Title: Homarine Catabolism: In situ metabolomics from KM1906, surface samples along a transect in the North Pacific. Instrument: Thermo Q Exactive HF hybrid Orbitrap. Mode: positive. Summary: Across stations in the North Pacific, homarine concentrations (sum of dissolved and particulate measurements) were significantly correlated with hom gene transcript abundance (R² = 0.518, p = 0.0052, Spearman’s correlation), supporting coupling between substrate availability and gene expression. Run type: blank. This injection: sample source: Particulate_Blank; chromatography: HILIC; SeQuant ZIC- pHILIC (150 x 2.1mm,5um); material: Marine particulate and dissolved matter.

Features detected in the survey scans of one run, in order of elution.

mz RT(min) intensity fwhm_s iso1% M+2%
272.143 15.05 4.7e4 40 - -
77.039 15.05 4.7e4 56 - -
282.970 15.07 9.9e4 86 - -
473.964 15.07 8.7e4 41 - -
297.049 15.07 4.1e4 5 - -
261.989 15.07 3.8e4 33 - -
429.974 15.07 3.3e4 11 - -
95.050 15.08 1.4e5 6 - -
105.045 15.08 3.9e4 14 - -
179.054 15.08 3.0e4 13 - -
98.097 15.08 2.7e4 24 - -
452.946 15.10 3.8e4 37 - -
115.558 15.10 2.7e4 7 - -
101.028 15.11 5.3e4 18 - -
110.072 15.11 3.4e4 44 - -
475.962 15.11 3.3e4 26 - -
343.992 15.11 3.0e4 5 - -
101.071 15.13 5.8e4 34 - -
97.077 15.13 4.3e4 52 - -
143.004 15.13 4.2e4 52 - -
84.056 15.13 3.3e4 11 - -
370.991 15.13 2.8e4 12 - -
125.020 15.14 9.8e4 77 - -
223.945 15.14 3.2e4 25 - -
152.036 15.14 3.0e4 19 - -
183.078 15.14 2.6e4 12 - -
290.269 15.14 2.5e4 11 - -
180.073 15.16 4.1e4 22 - -
341.995 15.17 5.4e4 82 - -
283.971 15.17 3.0e4 14 - -
98.072 15.19 1.0e5 162 - -
195.025 15.19 9.1e4 50 - -
343.154 15.19 3.4e4 72 - -
142.048 15.20 4.7e4 65 - -
61.049 15.20 4.5e4 74 - -
142.123 15.20 3.0e4 16 - -
98.978 15.20 2.6e4 25 - -
122.687 15.22 3.2e4 57 - -
324.077 15.23 4.1e4 17 - -
342.995 15.23 2.5e4 29 - -
230.140 15.23 2.5e4 4 - -
172.153 15.25 3.0e4 5 - -
123.396 15.25 3.0e4 58 - -
316.000 15.25 2.8e4 7 - -
450.948 15.26 5.9e4 85 47 -
312.041 15.26 3.1e4 29 - -
120.056 15.26 2.6e4 29 - -
183.033 15.28 3.8e4 44 - -
246.028 15.28 3.1e4 15 - -
181.122 15.28 3.0e4 20 - -
470.902 15.31 4.4e4 47 - -
131.118 15.31 4.1e4 43 - -
228.019 15.31 3.4e4 12 - -
208.127 15.31 3.2e4 11 - -
236.052 15.31 3.2e4 6 - -
281.920 15.31 2.8e4 7 - -
397.972 15.31 2.7e4 13 - -
144.031 15.31 2.6e4 10 - -
267.977 15.31 2.6e4 14 - -
474.966 15.33 4.0e4 45 - -
341.104 15.33 3.2e4 25 - -
323.057 15.33 3.1e4 39 - -
360.181 15.33 3.1e4 6 - -
88.051 15.33 2.8e4 38 - -
184.075 15.33 2.7e4 7 - -
259.954 15.33 2.7e4 9 - -
84.064 15.34 3.6e4 21 - -
164.137 15.34 3.4e4 9 - -
501.913 15.34 3.1e4 7 - -
141.006 15.36 9.9e4 42 - -
241.943 15.36 6.1e4 58 - -
216.095 15.36 5.2e4 6 - -
137.056 15.36 3.3e4 6 - -
136.062 15.37 3.4e4 57 - -
406.917 15.37 3.2e4 9 - -
130.086 15.37 3.1e4 10 - -
227.275 15.39 4.0e4 22 - -
284.967 15.39 3.7e4 47 - -
396.395 15.39 3.6e4 18 - -
110.072 15.39 3.4e4 18 - -
198.008 15.39 3.1e4 20 - -
157.134 15.39 3.1e4 23 - -
180.073 15.39 3.0e4 16 - -
439.995 15.39 2.9e4 10 - -
171.102 15.39 2.6e4 12 - -
260.001 15.40 3.2e4 12 - -
198.185 15.40 2.7e4 15 - -
125.091 15.42 3.0e4 7 - -
259.954 15.42 2.7e4 15 - -
120.973 15.42 2.7e4 15 - -
83.018 15.43 6.5e4 36 - -
89.060 15.43 3.1e4 17 - -
218.003 15.43 2.5e4 9 - -
498.951 15.45 3.6e4 17 - -
153.033 15.45 3.2e4 6 - -
77.039 15.46 4.9e4 51 - -
227.271 15.48 3.9e4 16 - -
74.531 15.48 2.9e4 25 - -
159.065 15.48 2.9e4 6 - -
107.086 15.48 2.8e4 7 - -
